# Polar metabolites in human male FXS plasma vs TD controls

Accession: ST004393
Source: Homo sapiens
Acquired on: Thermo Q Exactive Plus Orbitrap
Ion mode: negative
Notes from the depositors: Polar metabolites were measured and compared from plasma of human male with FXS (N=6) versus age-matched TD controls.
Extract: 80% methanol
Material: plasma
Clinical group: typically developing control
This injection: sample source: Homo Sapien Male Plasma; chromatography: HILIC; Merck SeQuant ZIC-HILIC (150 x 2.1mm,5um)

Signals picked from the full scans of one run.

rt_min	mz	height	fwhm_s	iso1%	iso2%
0.16	94.979	9.0e6	13	1	-
0.20	134.046	4.8e6	9	-	-
0.23	106.040	1.3e7	10	-	-
0.23	91.029	1.9e6	7	-	-
0.23	131.035	1.2e6	6	-	-
0.35	121.051	1.5e6	29	-	-
0.35	148.051	1.2e6	12	-	-
0.37	91.029	1.7e6	7	-	-
0.37	131.035	1.4e6	19	5	-
0.49	91.029	1.1e6	6	-	-
0.52	94.979	8.8e6	4	-	-
0.69	134.046	4.8e6	23	-	-
0.69	172.957	3.3e6	33	-	-
0.71	94.979	8.9e6	12	-	-
0.71	109.039	2.9e6	90	-	-
0.71	91.029	1.7e6	7	-	-
0.71	148.051	1.0e6	36	8	6
0.73	131.035	1.2e6	12	-	-
0.86	91.029	1.5e6	12	-	-
0.90	94.979	8.8e6	9	-	-
1.02	94.979	8.9e6	9	-	-
1.02	134.046	4.6e6	6	-	-
1.02	172.957	3.4e6	10	-	-
1.10	83.024	3.7e6	27	-	-
1.10	131.035	1.2e6	12	5	-
1.14	94.979	8.7e6	9	-	-
1.27	94.979	9.1e6	7	-	-
1.36	91.029	1.6e6	25	-	-
1.36	131.035	1.5e6	16	-	-
1.46	91.029	1.3e6	7	7	-
1.48	94.979	8.9e6	10	-	-
1.58	83.024	2.9e6	17	-	-
1.60	94.979	9.0e6	6	-	-
1.60	134.046	4.4e6	7	-	-
1.60	154.946	1.8e6	94	-	-
1.65	94.979	8.9e6	67	-	-
1.65	172.957	4.0e6	33	-	-
1.75	131.035	1.0e6	12	-	-
1.77	465.305	1.1e6	6	31	-
1.80	558.461	1.3e6	11	-	-
